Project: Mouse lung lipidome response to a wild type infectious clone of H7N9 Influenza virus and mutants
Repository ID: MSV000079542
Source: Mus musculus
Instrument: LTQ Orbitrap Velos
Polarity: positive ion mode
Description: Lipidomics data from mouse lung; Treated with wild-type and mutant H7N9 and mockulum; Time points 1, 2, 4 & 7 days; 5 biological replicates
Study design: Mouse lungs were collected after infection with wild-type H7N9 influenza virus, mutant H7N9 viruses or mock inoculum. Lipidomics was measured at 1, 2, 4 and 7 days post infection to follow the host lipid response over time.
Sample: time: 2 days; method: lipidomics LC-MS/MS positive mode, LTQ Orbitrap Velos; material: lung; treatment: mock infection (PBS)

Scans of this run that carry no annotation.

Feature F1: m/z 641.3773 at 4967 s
m/z & I \\
194.9300 & 33 \\
283.1909 & 44 \\
323.3607 & 15 \\
409.2579 & 11 \\
447.3943 & 11 \\
469.3982 & 15 \\
483.3433 & 16 \\
509.3768 & 13 \\
547.4741 & 13 \\
565.5205 & 20 \\
566.9858 & 15 \\
581.3766 & 31 \\
582.2651 & 11 \\
583.5926 & 20 \\
596.5859 & 13 \\
599.1069 & 23 \\
599.9720 & 11 \\
605.4750 & 18 \\
606.4884 & 17 \\
622.7934 & 60 \\
623.5637 & 100 \\
624.4146 & 37 \\

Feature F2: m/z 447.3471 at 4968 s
m/z & I \\
99.0530 & 17 \\
141.0606 & 72 \\
148.9343 & 5 \\
289.1261 & 100 \\
307.1348 & 32 \\
431.1604 & 2 \\

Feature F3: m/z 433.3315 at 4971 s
m/z & I \\
85.0991 & 30 \\
99.1282 & 14 \\
127.0349 & 54 \\
141.0259 & 57 \\
148.9313 & 17 \\
208.9607 & 3 \\
210.9422 & 4 \\
275.0549 & 100 \\
289.0374 & 89 \\
293.1200 & 23 \\
307.1064 & 22 \\
318.8055 & 6 \\
320.8661 & 43 \\
321.9637 & 3 \\
322.8763 & 38 \\
373.2527 & 4 \\
415.3035 & 17 \\
416.3015 & 8 \\
424.8814 & 2 \\

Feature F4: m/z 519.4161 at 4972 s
m/z & I \\
255.1121 & 8 \\
280.9418 & 5 \\
313.1662 & 6 \\
364.2888 & 5 \\
389.2343 & 5 \\
420.3775 & 8 \\
431.3933 & 6 \\
435.2010 & 5 \\
443.4330 & 8 \\
445.2651 & 10 \\
447.3321 & 5 \\
457.5227 & 6 \\
459.3111 & 18 \\
460.2817 & 7 \\
461.3932 & 16 \\
473.4074 & 7 \\
474.3664 & 7 \\
475.4254 & 7 \\
483.4084 & 8 \\
501.4622 & 100 \\
502.3298 & 13 \\
503.1895 & 15 \\

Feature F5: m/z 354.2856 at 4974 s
m/z & I \\
103.0574 & 100 \\
175.0375 & 70 \\
336.3859 & 7 \\
337.2036 & 30 \\

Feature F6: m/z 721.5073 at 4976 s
m/z & I \\
251.1369 & 10 \\
459.2763 & 8 \\
469.5686 & 12 \\
503.2470 & 9 \\
515.4058 & 9 \\
533.5314 & 11 \\
563.4418 & 9 \\
575.3965 & 15 \\
591.3709 & 15 \\
595.3568 & 12 \\
601.5757 & 14 \\
605.4556 & 11 \\
623.5978 & 9 \\
633.5375 & 13 \\
647.3208 & 19 \\
661.5083 & 60 \\
663.4514 & 17 \\
665.4233 & 10 \\
673.5387 & 10 \\
689.6777 & 10 \\
703.5209 & 100 \\
704.6119 & 26 \\

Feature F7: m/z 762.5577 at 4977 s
m/z & I \\
100.1123 & 100 \\
184.0733 & 37 \\
185.0772 & 2 \\
495.2660 & 8 \\
551.3286 & 15 \\
607.3909 & 11 \\
663.4521 & 3 \\

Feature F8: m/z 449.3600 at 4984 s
m/z & I \\
85.0660 & 26 \\
99.1161 & 22 \\
100.1330 & 12 \\
141.0768 & 72 \\
142.1225 & 61 \\
143.1227 & 19 \\
149.0381 & 6 \\
289.1906 & 45 \\
290.1636 & 76 \\
291.1389 & 100 \\
307.2188 & 7 \\
308.2050 & 24 \\
309.1954 & 34 \\
361.3412 & 4 \\
375.2627 & 5 \\
389.3167 & 16 \\
391.2109 & 9 \\
403.3951 & 4 \\
413.4208 & 8 \\
431.3328 & 89 \\
432.2800 & 9 \\
433.0861 & 10 \\

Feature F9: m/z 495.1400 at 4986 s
m/z & I \\
100.1123 & 2 \\
217.0185 & 3 \\
259.0653 & 100 \\
327.0791 & 7 \\
383.1414 & 28 \\
439.2039 & 39 \\

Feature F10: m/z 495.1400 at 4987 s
m/z & I \\
258.9645 & 100 \\
259.7894 & 3 \\
435.2803 & 7 \\
437.2392 & 2 \\
439.1532 & 41 \\
449.3977 & 2 \\
450.3056 & 2 \\
476.4828 & 5 \\
477.3167 & 10 \\
478.3429 & 3 \\

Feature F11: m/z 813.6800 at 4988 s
m/z & I \\
183.9960 & 100 \\
423.2559 & 3 \\
618.5686 & 4 \\
628.6211 & 21 \\
651.2043 & 5 \\
659.8835 & 4 \\
673.6373 & 4 \\
697.6315 & 4 \\
725.5819 & 6 \\
739.7554 & 5 \\
740.9030 & 4 \\
753.5610 & 7 \\
754.9270 & 14 \\
755.9591 & 6 \\
756.8385 & 3 \\
767.9017 & 5 \\
770.0137 & 3 \\
777.6586 & 5 \\
778.5753 & 4 \\
795.0891 & 13 \\
795.7609 & 57 \\
796.7473 & 8 \\

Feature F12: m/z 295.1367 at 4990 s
m/z & I \\
123.0626 & 8 \\
137.0898 & 6 \\
149.0962 & 4 \\
157.1109 & 4 \\
159.1163 & 3 \\
163.1395 & 3 \\
177.1230 & 6 \\
179.0656 & 4 \\
181.0944 & 4 \\
183.1257 & 3 \\
195.0594 & 3 \\
207.0728 & 5 \\
221.1225 & 4 \\
235.0390 & 17 \\
237.0222 & 100 \\
249.1789 & 5 \\
253.1796 & 8 \\
259.2460 & 9 \\
263.1195 & 4 \\
276.1613 & 3 \\
277.1456 & 79 \\
278.1681 & 7 \\

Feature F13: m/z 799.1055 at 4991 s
m/z & I \\
184.0029 & 17 \\
411.0571 & 12 \\
429.0886 & 17 \\
497.3565 & 10 \\
524.5504 & 16 \\
525.5040 & 10 \\
605.2512 & 12 \\
610.4149 & 12 \\
657.5259 & 11 \\
669.5659 & 13 \\
711.5040 & 12 \\
725.5864 & 17 \\
737.7578 & 18 \\
738.7266 & 28 \\
739.6099 & 61 \\
740.8125 & 35 \\
741.6959 & 25 \\
753.7095 & 10 \\
755.5447 & 19 \\
756.6542 & 14 \\
780.6455 & 74 \\
781.7367 & 100 \\

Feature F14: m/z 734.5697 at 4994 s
m/z & I \\
183.9759 & 100 \\
674.4537 & 5 \\
675.3152 & 2 \\
698.7162 & 3 \\
716.5791 & 22 \\
717.6198 & 15 \\

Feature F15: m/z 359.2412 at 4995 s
m/z & I \\
113.0446 & 9 \\
123.0611 & 8 \\
136.9911 & 11 \\
149.1577 & 7 \\
203.1978 & 8 \\
211.0108 & 14 \\
237.0921 & 9 \\
253.1503 & 8 \\
255.1855 & 9 \\
257.2018 & 8 \\
269.1323 & 8 \\
270.1606 & 9 \\
271.1559 & 37 \\
285.1440 & 19 \\
299.1036 & 36 \\
300.1597 & 8 \\
301.1303 & 8 \\
313.1934 & 8 \\
317.1136 & 29 \\
327.0615 & 9 \\
341.2428 & 100 \\
342.1982 & 39 \\

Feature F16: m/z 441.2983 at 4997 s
m/z & I \\
128.9779 & 4 \\
237.1664 & 5 \\
239.1621 & 4 \\
251.1057 & 4 \\
253.2034 & 4 \\
267.1290 & 4 \\
269.1410 & 13 \\
283.1313 & 10 \\
309.0677 & 5 \\
311.1295 & 9 \\
315.1921 & 8 \\
353.2894 & 8 \\
367.2103 & 8 \\
381.1568 & 20 \\
383.2162 & 4 \\
395.4132 & 9 \\
399.1467 & 4 \\
405.2804 & 6 \\
406.3313 & 4 \\
423.2112 & 44 \\
424.3390 & 13 \\
441.2946 & 100 \\

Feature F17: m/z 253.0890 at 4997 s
m/z & I \\
95.0859 & 3 \\
100.1123 & 7 \\
108.9268 & 66 \\
109.1014 & 4 \\
116.9682 & 8 \\
121.1014 & 2 \\
123.0807 & 3 \\
126.9374 & 16 \\
132.9631 & 23 \\
137.0960 & 2 \\
149.1325 & 3 \\
150.9737 & 5 \\
168.9843 & 100 \\
179.0684 & 4 \\
193.0211 & 2 \\
195.0364 & 6 \\
195.1004 & 5 \\
197.1177 & 2 \\
211.0313 & 19 \\
211.1528 & 4 \\
217.1591 & 4 \\
235.1674 & 4 \\

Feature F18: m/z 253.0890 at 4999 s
m/z & I \\
97.1356 & 2 \\
137.1571 & 4 \\
151.0096 & 5 \\
169.1342 & 8 \\
177.1471 & 3 \\
179.1959 & 5 \\
189.2042 & 2 \\
193.1086 & 15 \\
195.0696 & 21 \\
197.1865 & 3 \\
207.2144 & 10 \\
210.0970 & 3 \\
211.0202 & 100 \\
211.8751 & 3 \\
217.1649 & 13 \\
225.2259 & 3 \\
235.2043 & 52 \\
236.0824 & 3 \\

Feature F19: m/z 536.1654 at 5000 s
m/z & I \\
100.1124 & 5 \\
147.0659 & 4 \\
149.0451 & 58 \\
167.0555 & 13 \\
221.0845 & 13 \\
223.0639 & 10 \\
225.0431 & 4 \\
239.0953 & 6 \\
281.0515 & 83 \\
299.0623 & 100 \\
320.9200 & 3 \\
326.9662 & 7 \\
341.0185 & 12 \\
344.9767 & 25 \\
355.0703 & 2 \\
358.8458 & 3 \\
359.0291 & 14 \\
415.0373 & 46 \\
417.8575 & 8 \\
476.8708 & 9 \\

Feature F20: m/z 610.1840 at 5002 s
m/z & I \\
100.1123 & 4 \\
149.0450 & 15 \\
167.0554 & 3 \\
221.0844 & 28 \\
225.0435 & 3 \\
239.0951 & 13 \\
266.9993 & 4 \\
281.0517 & 14 \\
283.2633 & 7 \\
285.0099 & 31 \\
299.0620 & 20 \\
344.9760 & 5 \\
355.0702 & 100 \\
400.9852 & 13 \\
415.0373 & 9 \\
418.9963 & 7 \\
489.0624 & 2 \\

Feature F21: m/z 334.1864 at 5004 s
m/z & I \\
99.0303 & 11 \\
101.0990 & 33 \\
109.0439 & 26 \\
111.1376 & 20 \\
113.0862 & 26 \\
115.1249 & 27 \\
141.1090 & 13 \\
149.0065 & 28 \\
155.1222 & 16 \\
166.9924 & 18 \\
169.1140 & 14 \\
171.1154 & 46 \\
204.1936 & 13 \\
257.1887 & 12 \\
260.2445 & 12 \\
267.2187 & 11 \\
274.2889 & 17 \\
289.0592 & 15 \\
290.2777 & 11 \\
299.2347 & 18 \\
316.2259 & 84 \\
317.1693 & 100 \\

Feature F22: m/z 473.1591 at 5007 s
m/z & I \\
100.1125 & 4 \\
103.0755 & 13 \\
104.0789 & 4 \\
116.9683 & 18 \\
123.0419 & 7 \\
149.1469 & 2 \\
181.0827 & 3 \\
195.0361 & 100 \\
195.0993 & 3 \\
209.0777 & 6 \\
237.0833 & 35 \\
255.1201 & 5 \\
267.1216 & 8 \\
281.1363 & 6 \\
296.9422 & 5 \\
323.1959 & 2 \\
325.1638 & 5 \\
341.1589 & 4 \\
361.1569 & 14 \\
399.1936 & 3 \\
405.0775 & 2 \\
417.2186 & 21 \\

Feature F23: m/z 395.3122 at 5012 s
m/z & I \\
95.0963 & 5 \\
109.0779 & 9 \\
111.0740 & 8 \\
123.0865 & 6 \\
125.1180 & 7 \\
137.1171 & 8 \\
151.1469 & 13 \\
165.2144 & 6 \\
179.1540 & 8 \\
193.1922 & 9 \\
263.2538 & 6 \\
281.1953 & 6 \\
307.2384 & 8 \\
321.2038 & 6 \\
333.2770 & 6 \\
335.2516 & 25 \\
337.3090 & 12 \\
349.3374 & 10 \\
351.3612 & 5 \\
359.2961 & 25 \\
377.2898 & 100 \\
378.2773 & 19 \\

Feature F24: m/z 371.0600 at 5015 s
m/z & I \\
106.0865 & 2 \\
116.9683 & 15 \\
159.0152 & 2 \\
195.0362 & 100 \\
268.9504 & 8 \\
310.9975 & 10 \\
329.0081 & 11 \\
353.0442 & 4 \\
371.0554 & 5 \\

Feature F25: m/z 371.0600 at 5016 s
m/z & I \\
111.0856 & 5 \\
129.0058 & 31 \\
147.0236 & 20 \\
195.0303 & 24 \\
223.2450 & 6 \\
237.1682 & 7 \\
241.0800 & 29 \\
253.1912 & 5 \\
255.1654 & 8 \\
259.1622 & 90 \\
268.2664 & 8 \\
269.0337 & 6 \\
283.1732 & 7 \\
294.9851 & 11 \\
297.2347 & 5 \\
310.9310 & 19 \\
313.1958 & 8 \\
329.0089 & 100 \\
352.3578 & 13 \\
353.1850 & 51 \\
354.1636 & 9 \\
355.0868 & 81 \\

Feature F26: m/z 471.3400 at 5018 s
m/z & I \\
237.0680 & 13 \\
251.1804 & 10 \\
265.0342 & 10 \\
270.2626 & 18 \\
271.2233 & 33 \\
281.1676 & 11 \\
283.1369 & 10 \\
297.1873 & 16 \\
311.1614 & 11 \\
313.2718 & 13 \\
330.2032 & 16 \\
339.2420 & 16 \\
341.2236 & 15 \\
383.2357 & 18 \\
397.2614 & 41 \\
411.2906 & 25 \\
413.3005 & 20 \\
429.2813 & 11 \\
437.3329 & 9 \\
453.4350 & 100 \\
454.4272 & 44 \\
462.5086 & 10 \\

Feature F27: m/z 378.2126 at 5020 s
m/z & I \\
92.9922 & 7 \\
97.0989 & 10 \\
109.0899 & 7 \\
111.1359 & 8 \\
113.0559 & 8 \\
115.1410 & 8 \\
123.0296 & 16 \\
141.0865 & 7 \\
248.1456 & 9 \\
315.1243 & 8 \\
317.3177 & 7 \\
318.2626 & 17 \\
319.1831 & 24 \\
320.0821 & 9 \\
327.2961 & 7 \\
333.3365 & 7 \\
334.2267 & 6 \\
342.3775 & 6 \\
343.2122 & 10 \\
360.1552 & 100 \\
361.1707 & 57 \\
362.3145 & 10 \\

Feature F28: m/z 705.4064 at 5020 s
m/z & I \\
104.9871 & 3 \\
109.9274 & 3 \\
123.0422 & 5 \\
179.1075 & 3 \\
181.0828 & 7 \\
184.0734 & 19 \\
214.1140 & 3 \\
215.0624 & 3 \\
259.0652 & 100 \\
423.3697 & 3 \\
453.2222 & 8 \\
469.3299 & 27 \\
512.9152 & 4 \\
533.1772 & 3 \\
579.3617 & 16 \\

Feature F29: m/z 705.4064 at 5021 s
m/z & I \\
184.0676 & 3 \\
194.9645 & 2 \\
259.0005 & 65 \\
425.3217 & 2 \\
449.2903 & 3 \\
469.3391 & 100 \\
470.3139 & 2 \\
517.3491 & 3 \\
559.5815 & 5 \\
573.4200 & 3 \\
575.4822 & 4 \\
579.3388 & 12 \\
593.4460 & 2 \\
617.5218 & 3 \\
631.4627 & 3 \\
644.9479 & 2 \\
645.5537 & 8 \\
647.5120 & 6 \\
669.7902 & 2 \\
686.7249 & 5 \\
687.6190 & 24 \\
688.7099 & 3 \\

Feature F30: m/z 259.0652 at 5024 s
m/z & I \\
137.0814 & 8 \\
139.1472 & 8 \\
147.0710 & 7 \\
156.9696 & 19 \\
161.1170 & 7 \\
173.2003 & 9 \\
185.1262 & 15 \\
187.1431 & 6 \\
189.0916 & 12 \\
197.0989 & 7 \\
198.1701 & 7 \\
199.1230 & 29 \\
201.1934 & 9 \\
202.2606 & 7 \\
211.1055 & 6 \\
212.9709 & 9 \\
216.1431 & 9 \\
217.0244 & 81 \\
223.2178 & 9 \\
231.0958 & 12 \\
241.1383 & 100 \\
242.2237 & 36 \\

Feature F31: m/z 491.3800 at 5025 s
m/z & I \\
193.1121 & 5 \\
309.2200 & 5 \\
329.2148 & 7 \\
333.2986 & 6 \\
379.2875 & 4 \\
391.3350 & 8 \\
392.4224 & 9 \\
403.3188 & 20 \\
417.4239 & 6 \\
429.4127 & 5 \\
431.3661 & 25 \\
433.3713 & 13 \\
435.2100 & 13 \\
445.3658 & 5 \\
446.4428 & 6 \\
447.3023 & 4 \\
449.4794 & 4 \\
450.1952 & 5 \\
455.3409 & 12 \\
473.3771 & 100 \\
474.3993 & 13 \\
482.7660 & 10 \\

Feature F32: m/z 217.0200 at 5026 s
m/z & I \\
114.0871 & 7 \\
115.1145 & 5 \\
121.0790 & 6 \\
133.1401 & 10 \\
141.1792 & 6 \\
143.0954 & 5 \\
147.1251 & 5 \\
155.0804 & 30 \\
156.1778 & 9 \\
157.0505 & 100 \\
158.1638 & 7 \\
159.0924 & 8 \\
161.1057 & 6 \\
161.8677 & 6 \\
173.0762 & 59 \\
175.1961 & 6 \\
175.9762 & 77 \\
185.0508 & 7 \\
189.1803 & 14 \\
199.0304 & 81 \\
200.0624 & 23 \\
208.9064 & 6 \\

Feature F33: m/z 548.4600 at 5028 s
m/z & I \\
100.1123 & 100 \\
101.1155 & 15 \\
123.0799 & 5 \\
123.1161 & 6 \\
215.9011 & 4 \\
305.1396 & 4 \\
306.1408 & 6 \\
347.8241 & 3 \\
358.0907 & 3 \\
427.2458 & 4 \\
438.2822 & 3 \\

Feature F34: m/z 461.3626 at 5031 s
m/z & I \\
91.0242 & 2 \\
100.1123 & 10 \\
117.0514 & 2 \\
138.9692 & 2 \\
149.0234 & 100 \\
167.0360 & 3 \\
181.0842 & 3 \\
182.1562 & 2 \\
195.0983 & 3 \\
196.8044 & 2 \\
255.1207 & 10 \\
257.9520 & 2 \\
269.1367 & 5 \\
293.0977 & 3 \\
310.7688 & 2 \\
325.9994 & 2 \\
329.1537 & 3 \\
331.1086 & 4 \\
337.2144 & 2 \\
387.1702 & 9 \\
404.8644 & 2 \\
418.1187 & 2 \\

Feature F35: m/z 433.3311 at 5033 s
m/z & I \\
85.0945 & 38 \\
99.0451 & 17 \\
127.0315 & 62 \\
141.0070 & 70 \\
148.9309 & 22 \\
167.0933 & 3 \\
208.9677 & 7 \\
210.9812 & 8 \\
275.0569 & 100 \\
289.0580 & 96 \\
289.8171 & 3 \\
293.1137 & 28 \\
307.1774 & 25 \\
318.9106 & 8 \\
320.9084 & 57 \\
322.9198 & 37 \\
373.2980 & 5 \\
375.2354 & 4 \\
397.1936 & 4 \\
414.4134 & 3 \\
415.3615 & 22 \\
416.2476 & 5 \\

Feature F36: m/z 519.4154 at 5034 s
m/z & I \\
151.0965 & 5 \\
255.0601 & 10 \\
283.1823 & 5 \\
313.1185 & 8 \\
327.2128 & 5 \\
371.2937 & 5 \\
387.0680 & 10 \\
389.3088 & 8 \\
403.2946 & 6 \\
417.3998 & 8 \\
420.2307 & 8 \\
431.4362 & 6 \\
443.1866 & 6 \\
445.3062 & 18 \\
459.1539 & 29 \\
461.3000 & 17 \\
477.4958 & 7 \\
483.4863 & 8 \\
501.3541 & 100 \\
502.4346 & 14 \\
503.1273 & 9 \\
519.4121 & 60 \\

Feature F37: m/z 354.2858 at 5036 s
m/z & I \\
103.0432 & 100 \\
175.0630 & 71 \\
336.3962 & 7 \\
337.2526 & 32 \\

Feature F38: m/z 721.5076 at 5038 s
m/z & I \\
184.1151 & 13 \\
455.4883 & 11 \\
461.4218 & 10 \\
469.3528 & 15 \\
489.4672 & 14 \\
533.1506 & 16 \\
535.6205 & 16 \\
547.3964 & 13 \\
549.3828 & 10 \\
575.4411 & 17 \\
589.7261 & 12 \\
605.5217 & 10 \\
623.6536 & 11 \\
633.5018 & 20 \\
645.5256 & 11 \\
661.4829 & 66 \\
663.5114 & 30 \\
665.5879 & 15 \\
687.4939 & 10 \\
691.5116 & 14 \\
703.6490 & 100 \\
704.6937 & 18 \\

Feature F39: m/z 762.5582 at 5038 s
m/z & I \\
100.1123 & 100 \\
184.0734 & 38 \\
495.2661 & 8 \\
551.3284 & 15 \\
607.3912 & 12 \\
663.4543 & 2 \\

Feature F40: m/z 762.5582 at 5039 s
m/z & I \\
184.0526 & 5 \\
607.3745 & 10 \\
663.4814 & 100 \\
664.2737 & 3 \\
702.6221 & 2 \\
744.5099 & 8 \\
745.6499 & 4 \\

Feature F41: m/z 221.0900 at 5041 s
m/z & I \\
102.9526 & 1 \\
104.9682 & 4 \\
116.9682 & 2 \\
118.9839 & 34 \\
132.9995 & 2 \\
136.9945 & 1 \\
160.9270 & 2 \\
161.0308 & 29 \\
179.0415 & 8 \\
221.0882 & 100 \\

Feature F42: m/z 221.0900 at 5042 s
m/z & I \\
109.1162 & 6 \\
113.0681 & 4 \\
125.0319 & 5 \\
133.0320 & 4 \\
135.0984 & 5 \\
137.0915 & 5 \\
149.1211 & 10 \\
151.1249 & 7 \\
159.1753 & 3 \\
161.1429 & 23 \\
162.0112 & 4 \\
163.2076 & 9 \\
165.1831 & 9 \\
175.1188 & 10 \\
176.9983 & 7 \\
178.0963 & 3 \\
179.1009 & 7 \\
180.0366 & 5 \\
185.1514 & 5 \\
193.1397 & 9 \\
203.1070 & 100 \\
204.0825 & 6 \\

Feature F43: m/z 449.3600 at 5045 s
m/z & I \\
95.0858 & 7 \\
100.1119 & 6 \\
109.1017 & 12 \\
111.1176 & 6 \\
123.1167 & 8 \\
149.0233 & 9 \\
150.0267 & 13 \\
151.1475 & 4 \\
166.8977 & 3 \\
213.9802 & 4 \\
266.8393 & 4 \\
389.2416 & 6 \\
431.3181 & 11 \\
433.6979 & 4 \\
449.3593 & 100 \\

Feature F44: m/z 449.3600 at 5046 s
m/z & I \\
86.0987 & 12 \\
99.0808 & 26 \\
141.0361 & 79 \\
142.0474 & 62 \\
143.1244 & 15 \\
148.9544 & 6 \\
149.9676 & 5 \\
289.0993 & 45 \\
290.1050 & 90 \\
291.0890 & 100 \\
307.1636 & 8 \\
308.1356 & 32 \\
309.2324 & 33 \\
361.3240 & 8 \\
375.2538 & 5 \\
389.2038 & 31 \\
391.3118 & 12 \\
403.3712 & 8 \\
413.3937 & 10 \\
431.2762 & 90 \\
432.3565 & 9 \\
433.1469 & 11 \\

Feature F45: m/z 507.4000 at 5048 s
m/z & I \\
224.9966 & 5 \\
271.1437 & 3 \\
319.2096 & 3 \\
321.2690 & 3 \\
377.2943 & 4 \\
419.2955 & 8 \\
433.3837 & 9 \\
443.4381 & 4 \\
445.4726 & 4 \\
447.3167 & 28 \\
448.4229 & 14 \\
449.7130 & 40 \\
461.5096 & 14 \\
462.3806 & 61 \\
465.1556 & 3 \\
465.8827 & 3 \\
471.4733 & 15 \\
488.7634 & 11 \\
489.4503 & 100 \\
490.2866 & 17 \\
491.0219 & 4 \\
507.3936 & 43 \\

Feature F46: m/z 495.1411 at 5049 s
m/z & I \\
217.0183 & 2 \\
259.0653 & 100 \\
327.0787 & 5 \\
383.1412 & 20 \\
439.2038 & 34 \\

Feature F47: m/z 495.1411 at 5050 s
m/z & I \\
258.9786 & 100 \\
435.2558 & 5 \\
439.1807 & 33 \\
476.3612 & 5 \\
477.4077 & 10 \\

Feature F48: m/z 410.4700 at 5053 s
m/z & I \\
100.1249 & 8 \\
164.0596 & 6 \\
216.9291 & 100 \\
237.1251 & 5 \\
280.1400 & 5 \\
295.1668 & 5 \\
311.2391 & 6 \\
322.2430 & 7 \\
323.1334 & 7 \\
336.3324 & 5 \\
350.2807 & 27 \\
351.1857 & 10 \\
352.2122 & 6 \\
364.2908 & 6 \\
365.3014 & 7 \\
367.3106 & 5 \\
368.2216 & 6 \\
369.1162 & 10 \\
374.3446 & 11 \\
375.2437 & 5 \\
392.3350 & 83 \\
393.2535 & 44 \\

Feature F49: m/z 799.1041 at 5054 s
m/z & I \\
184.0466 & 10 \\
381.2527 & 8 \\
411.1508 & 15 \\
429.1393 & 15 \\
525.4307 & 12 \\
539.5422 & 8 \\
547.5104 & 10 \\
553.4649 & 11 \\
593.6310 & 8 \\
605.1398 & 12 \\
657.6404 & 8 \\
669.4932 & 15 \\
711.7260 & 14 \\
724.3915 & 11 \\
725.3527 & 8 \\
739.4772 & 60 \\
740.7601 & 32 \\
741.4923 & 9 \\
755.6097 & 12 \\
780.8236 & 41 \\
781.7170 & 100 \\
782.6488 & 9 \\

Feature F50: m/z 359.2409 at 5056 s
m/z & I \\
123.1423 & 16 \\
137.0610 & 20 \\
155.0041 & 8 \\
173.1437 & 9 \\
179.1331 & 9 \\
197.0691 & 21 \\
211.2097 & 11 \\
213.1850 & 9 \\
267.2245 & 9 \\
269.3310 & 13 \\
271.2458 & 23 \\
279.1878 & 9 \\
285.2502 & 16 \\
299.2452 & 41 \\
300.2240 & 8 \\
301.2072 & 14 \\
303.2039 & 11 \\
313.2298 & 12 \\
316.8152 & 8 \\
323.3538 & 21 \\
341.2091 & 100 \\
342.2796 & 51 \\

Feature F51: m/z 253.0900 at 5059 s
m/z & I \\
100.1124 & 6 \\
108.9268 & 44 \\
109.1014 & 2 \\
116.9683 & 5 \\
123.0809 & 2 \\
126.9374 & 11 \\
132.9632 & 13 \\
137.0964 & 2 \\
150.9736 & 5 \\
168.9843 & 100 \\
179.0683 & 4 \\
195.0363 & 7 \\
195.1008 & 3 \\
211.0312 & 23 \\
211.1533 & 3 \\
217.1587 & 3 \\
235.1685 & 4 \\

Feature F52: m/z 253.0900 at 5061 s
m/z & I \\
59.0797 & 8 \\
111.1477 & 3 \\
123.1310 & 4 \\
137.0971 & 2 \\
151.1012 & 3 \\
169.0011 & 8 \\
175.1524 & 2 \\
177.0403 & 2 \\
179.1115 & 4 \\
193.0223 & 16 \\
195.0257 & 24 \\
196.2026 & 2 \\
207.1946 & 2 \\
210.9489 & 100 \\
211.7552 & 3 \\
217.1030 & 12 \\
225.2137 & 4 \\
235.1190 & 63 \\
236.1679 & 4 \\

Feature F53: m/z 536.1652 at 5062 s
m/z & I \\
100.1124 & 5 \\
147.0658 & 4 \\
149.0451 & 55 \\
167.0556 & 12 \\
221.0848 & 12 \\
223.0639 & 11 \\
225.0437 & 3 \\
239.0948 & 6 \\
281.0515 & 75 \\
299.0622 & 100 \\
320.9205 & 2 \\
326.9663 & 5 \\
341.0181 & 10 \\
344.9767 & 22 \\
358.8448 & 3 \\
359.0291 & 15 \\
415.0372 & 44 \\
417.8573 & 8 \\
476.8712 & 8 \\
503.1058 & 2 \\

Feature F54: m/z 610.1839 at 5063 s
m/z & I \\
100.1123 & 4 \\
149.0450 & 17 \\
167.0553 & 4 \\
221.0843 & 29 \\
225.0440 & 2 \\
239.0951 & 14 \\
266.9989 & 4 \\
281.0512 & 14 \\
283.2636 & 9 \\
285.0099 & 31 \\
299.0620 & 19 \\
344.9765 & 5 \\
355.0702 & 100 \\
400.9847 & 13 \\
415.0365 & 10 \\
418.9958 & 6 \\
489.0542 & 2 \\

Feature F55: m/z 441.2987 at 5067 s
m/z & I \\
181.0954 & 10 \\
251.0804 & 18 \\
253.0602 & 11 \\
255.0846 & 11 \\
258.9478 & 10 \\
269.1685 & 22 \\
279.2805 & 11 \\
283.2193 & 25 \\
309.2050 & 20 \\
311.1648 & 17 \\
315.1650 & 25 \\
325.2083 & 11 \\
342.2148 & 14 \\
353.1999 & 21 \\
367.2554 & 19 \\
381.2596 & 54 \\
383.2470 & 13 \\
397.2445 & 10 \\
399.2940 & 10 \\
405.2968 & 15 \\
423.2762 & 100 \\
424.3514 & 41 \\

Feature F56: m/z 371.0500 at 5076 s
m/z & I \\
116.9683 & 15 \\
118.9839 & 2 \\
159.0151 & 3 \\
192.8976 & 3 \\
195.0361 & 100 \\
268.9500 & 9 \\
310.9973 & 10 \\
329.0080 & 12 \\
353.0439 & 4 \\
371.0554 & 6 \\

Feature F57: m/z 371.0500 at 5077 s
m/z & I \\
111.0342 & 5 \\
129.0388 & 27 \\
146.9814 & 20 \\
194.9417 & 24 \\
237.1205 & 4 \\
239.1175 & 4 \\
241.0511 & 25 \\
253.1030 & 6 \\
255.1336 & 8 \\
259.1182 & 94 \\
283.1169 & 6 \\
294.9784 & 13 \\
297.1061 & 5 \\
310.9941 & 20 \\
313.1442 & 11 \\
325.2425 & 6 \\
328.9244 & 100 \\
335.2913 & 4 \\
352.2095 & 10 \\
353.1227 & 51 \\
354.2203 & 13 \\
355.0124 & 71 \\

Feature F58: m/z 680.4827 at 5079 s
m/z & I \\
150.9257 & 3 \\
475.4058 & 3 \\
486.9150 & 4 \\
534.7874 & 3 \\
550.4705 & 6 \\
568.3237 & 7 \\
593.4832 & 3 \\
605.4717 & 3 \\
606.6245 & 5 \\
608.5083 & 4 \\
617.5181 & 4 \\
620.6116 & 6 \\
621.2856 & 6 \\
622.4500 & 6 \\
624.4343 & 28 \\
627.0416 & 12 \\
644.8685 & 8 \\
645.5392 & 10 \\
650.6531 & 3 \\
652.7700 & 3 \\
662.4387 & 100 \\
663.5929 & 35 \\

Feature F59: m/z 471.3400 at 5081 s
m/z & I \\
209.1146 & 3 \\
239.0857 & 3 \\
270.2292 & 5 \\
271.2626 & 6 \\
281.3079 & 4 \\
283.1965 & 2 \\
297.1570 & 2 \\
330.2514 & 2 \\
331.2872 & 2 \\
339.2035 & 4 \\
341.1797 & 4 \\
351.1313 & 2 \\
353.2538 & 2 \\
383.2705 & 4 \\
397.2823 & 3 \\
411.2857 & 5 \\
412.2549 & 2 \\
413.3447 & 6 \\
435.3660 & 2 \\
453.2968 & 14 \\
454.3609 & 7 \\
471.3432 & 100 \\

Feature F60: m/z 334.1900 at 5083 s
m/z & I \\
97.0591 & 42 \\
99.0917 & 14 \\
101.1289 & 41 \\
109.0981 & 29 \\
111.0677 & 16 \\
113.1348 & 25 \\
115.0846 & 28 \\
123.1515 & 25 \\
125.0270 & 11 \\
137.1591 & 11 \\
149.1051 & 32 \\
155.0315 & 28 \\
167.1336 & 29 \\
169.1149 & 33 \\
171.0502 & 30 \\
204.2167 & 11 \\
274.1560 & 31 \\
276.1142 & 12 \\
289.2820 & 12 \\
299.2142 & 22 \\
316.2575 & 66 \\
317.1815 & 100 \\

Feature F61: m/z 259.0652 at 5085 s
m/z & I \\
135.1570 & 7 \\
153.0136 & 6 \\
155.1295 & 7 \\
156.9625 & 26 \\
169.1223 & 6 \\
175.0811 & 9 \\
185.0495 & 6 \\
189.1129 & 13 \\
199.1091 & 49 \\
200.1136 & 9 \\
201.1847 & 23 \\
203.1458 & 11 \\
213.0854 & 7 \\
214.1848 & 11 \\
216.2104 & 21 \\
217.1022 & 61 \\
223.1273 & 12 \\
224.1096 & 13 \\
227.1153 & 8 \\
231.2093 & 10 \\
241.1212 & 100 \\
242.0912 & 77 \\

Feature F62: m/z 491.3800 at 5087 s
m/z & I \\
193.0032 & 5 \\
269.1591 & 5 \\
319.2131 & 5 \\
329.1962 & 5 \\
333.1935 & 7 \\
392.2889 & 6 \\
403.1904 & 18 \\
404.0245 & 5 \\
417.3246 & 12 \\
429.5012 & 5 \\
431.3441 & 28 \\
432.4185 & 8 \\
433.3666 & 19 \\
435.2951 & 15 \\
445.4892 & 8 \\
450.1180 & 8 \\
455.2458 & 12 \\
456.2236 & 5 \\
473.3456 & 100 \\
474.2388 & 21 \\
475.0931 & 6 \\
482.9135 & 12 \\

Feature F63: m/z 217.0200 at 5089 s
m/z & I \\
99.1172 & 4 \\
114.1025 & 6 \\
114.9628 & 17 \\
121.1090 & 13 \\
122.9283 & 3 \\
129.0282 & 9 \\
130.0514 & 6 \\
133.1383 & 9 \\
139.1350 & 5 \\
147.0037 & 5 \\
155.0156 & 52 \\
157.1378 & 85 \\
158.0488 & 35 \\
161.0836 & 15 \\
173.0800 & 61 \\
175.0531 & 25 \\
176.0225 & 38 \\
181.0534 & 4 \\
185.1780 & 11 \\
198.1409 & 3 \\
199.0889 & 100 \\
200.2083 & 9 \\
